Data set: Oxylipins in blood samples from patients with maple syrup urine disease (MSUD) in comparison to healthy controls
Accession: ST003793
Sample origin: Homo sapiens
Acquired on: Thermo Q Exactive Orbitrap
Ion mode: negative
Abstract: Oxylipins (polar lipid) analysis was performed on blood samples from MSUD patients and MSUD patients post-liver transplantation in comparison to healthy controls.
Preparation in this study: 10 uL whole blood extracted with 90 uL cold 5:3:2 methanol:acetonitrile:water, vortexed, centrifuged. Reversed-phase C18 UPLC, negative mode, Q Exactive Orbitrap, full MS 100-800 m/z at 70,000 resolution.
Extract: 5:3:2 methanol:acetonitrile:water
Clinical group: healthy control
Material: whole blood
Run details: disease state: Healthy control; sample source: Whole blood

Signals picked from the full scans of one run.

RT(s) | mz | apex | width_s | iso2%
62 | 171.011 | 1.8e5 | 3 | -
62 | 688.998 | 1.7e5 | 28 | -
62 | 264.971 | 1.3e5 | 39 | -
62 | 149.027 | 1.2e5 | 2 | -
62 | 196.061 | 1.1e5 | 2 | -
62 | 610.958 | 1.0e5 | 5 | -
62 | 368.986 | 9.9e4 | 25 | -
62 | 197.081 | 1.0e5 | 8 | -
62 | 432.144 | 9.3e4 | 3 | -
63 | 170.081 | 3.3e5 | 5 | -
63 | 158.081 | 3.1e5 | 8 | -
63 | 128.932 | 1.9e5 | 160 | -
63 | 210.077 | 1.7e5 | 5 | -
63 | 148.076 | 1.5e5 | 3 | -
63 | 401.241 | 1.2e5 | 2 | -
63 | 502.187 | 1.6e5 | 9 | -
64 | 556.187 | 3.5e5 | 2 | -
64 | 303.102 | 2.4e5 | 3 | -
64 | 560.192 | 1.6e5 | 4 | -
64 | 323.963 | 9.2e4 | 2 | -
64 | 464.170 | 9.0e4 | 4 | -
64 | 343.978 | 1.5e5 | 9 | -
64 | 185.042 | 1.4e5 | 4 | -
64 | 108.055 | 1.1e5 | 3 | -
64 | 666.254 | 1.1e5 | 8 | -
64 | 247.013 | 1.0e5 | 2 | -
64 | 149.034 | 9.4e4 | 16 | -
64 | 353.996 | 2.3e5 | 71 | -
64 | 211.058 | 1.5e5 | 3 | -
64 | 153.039 | 1.1e5 | 29 | -
64 | 204.981 | 1.0e5 | 5 | -
64 | 175.013 | 1.0e5 | 2 | -
64 | 374.101 | 9.7e4 | 2 | -
64 | 207.014 | 9.2e4 | 3 | -
65 | 490.187 | 5.5e5 | 4 | -
65 | 188.092 | 4.3e5 | 5 | -
65 | 365.004 | 1.0e5 | 20 | -
65 | 142.061 | 9.3e4 | 5 | -
65 | 520.197 | 3.8e5 | 4 | -
65 | 534.213 | 3.1e5 | 5 | -
65 | 137.023 | 2.9e5 | 8 | -
65 | 165.018 | 2.0e5 | 4 | -
65 | 411.140 | 1.7e5 | 6 | -
65 | 291.408 | 1.5e5 | 30 | -
65 | 136.039 | 1.4e5 | 27 | -
65 | 183.066 | 9.8e4 | 4 | -
65 | 518.181 | 3.6e5 | 4 | -
65 | 215.092 | 3.1e5 | 31 | -
65 | 151.087 | 2.4e5 | 60 | -
65 | 390.988 | 1.8e5 | 33 | -
65 | 382.128 | 1.3e5 | 3 | -
65 | 303.003 | 1.3e5 | 33 | -
66 | 345.109 | 4.9e5 | 3 | -
66 | 139.039 | 1.8e5 | 29 | -
66 | 154.974 | 1.3e5 | 59 | -
66 | 366.132 | 1.2e5 | 3 | -
66 | 190.073 | 1.0e5 | 7 | -
66 | 422.122 | 9.1e4 | 2 | -
66 | 218.982 | 5.1e5 | 60 | -
66 | 527.215 | 2.8e5 | 3 | -
66 | 476.171 | 2.2e5 | 11 | -
66 | 424.175 | 2.1e5 | 3 | -
66 | 530.218 | 1.9e5 | 7 | -
66 | 399.118 | 1.5e5 | 4 | -
66 | 375.120 | 1.5e5 | 4 | -
66 | 141.055 | 1.4e5 | 15 | -
66 | 544.198 | 1.3e5 | 6 | -
66 | 548.229 | 1.3e5 | 10 | -
66 | 257.129 | 1.2e5 | 2 | -
66 | 301.130 | 1.2e5 | 8 | -
66 | 161.071 | 9.6e4 | 6 | -
66 | 273.135 | 9.6e4 | 7 | -
66 | 550.208 | 9.5e4 | 4 | -
66 | 424.138 | 2.6e5 | 2 | -
66 | 331.092 | 9.8e4 | 3 | -
67 | 532.234 | 3.7e5 | 10 | -
67 | 193.053 | 3.4e5 | 3 | -
67 | 277.156 | 2.6e5 | 2 | -
67 | 243.124 | 2.2e5 | 6 | -
67 | 173.990 | 1.2e5 | 4 | -
67 | 489.179 | 1.1e5 | 2 | -
67 | 174.986 | 6.9e5 | 4 | -
67 | 203.001 | 3.4e5 | 4 | -
67 | 795.292 | 3.0e5 | 4 | -
67 | 714.293 | 1.3e5 | 11 | -
67 | 730.287 | 1.2e5 | 13 | -
67 | 488.171 | 1.2e5 | 7 | -
67 | 176.046 | 9.6e4 | 4 | -
67 | 257.103 | 1.4e5 | 14 | -
67 | 712.277 | 1.3e5 | 10 | -
67 | 227.092 | 1.0e5 | 32 | -
67 | 244.120 | 9.7e4 | 11 | -
67 | 303.146 | 9.4e4 | 3 | -
68 | 428.150 | 1.5e5 | 2 | -
68 | 516.202 | 1.2e5 | 13 | -
68 | 243.036 | 1.2e5 | 2 | -
68 | 131.058 | 1.1e5 | 9 | -
68 | 241.069 | 1.0e5 | 3 | -
68 | 158.118 | 1.8e5 | 3 | -
68 | 129.059 | 1.4e5 | 3 | -
